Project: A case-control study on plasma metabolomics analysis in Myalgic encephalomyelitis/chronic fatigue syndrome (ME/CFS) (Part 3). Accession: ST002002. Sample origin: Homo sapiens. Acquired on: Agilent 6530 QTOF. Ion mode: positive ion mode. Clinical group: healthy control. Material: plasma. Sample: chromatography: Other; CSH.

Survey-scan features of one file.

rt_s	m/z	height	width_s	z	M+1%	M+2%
654	239.151	2.9e3	8	-	-	-
654	134.104	2.7e3	4	-	-	-
654	368.275	2.7e3	4	-	-	-
654	663.461	6.8e3	10	1	57	-
654	603.539	3.4e3	5	-	-	-
655	967.755	4.2e3	7	-	-	-
655	956.857	3.8e3	8	1	55	-
655	195.122	3.8e3	13	-	-	-
655	150.027	3.7e3	11	-	-	-
655	178.123	3.2e3	8	-	-	-
655	965.733	7.1e3	3	1	67	-
655	738.714	5.2e3	9	-	-	-
655	300.287	4.4e3	16	-	-	-
655	724.700	4.2e3	8	-	-	-
655	1022.955	3.6e3	2	-	-	-
655	968.770	3.3e3	6	-	-	-
655	689.565	3.0e3	7	-	-	-
655	165.114	3.0e3	8	-	-	-
655	238.212	2.9e3	3	-	-	-
655	386.378	2.8e3	4	-	-	-
655	1023.693	2.8e3	2	-	-	-
656	945.865	1.1e4	5	-	-	-
656	1272.159	9.5e3	4	1	100	44
656	642.617	7.6e3	3	1	43	-
656	352.247	5.7e3	7	-	-	-
656	885.775	2.9e3	5	-	-	-
656	383.332	2.9e3	4	-	-	-
656	694.655	2.8e3	9	-	-	-
656	205.188	2.5e3	5	-	-	-
656	952.833	4.8e3	3	-	-	-
656	255.236	4.7e3	5	-	-	-
656	230.143	2.8e3	4	-	-	-
656	167.152	2.7e3	5	-	-	-
657	955.851	7.0e3	8	-	-	-
657	464.374	5.7e3	52	-	-	-
657	695.651	4.1e3	4	1	65	-
657	862.786	1.1e4	6	1	84	-
657	712.690	2.6e3	5	-	-	-
657	836.773	2.6e3	6	-	-	-
658	989.921	5.2e3	3	-	-	-
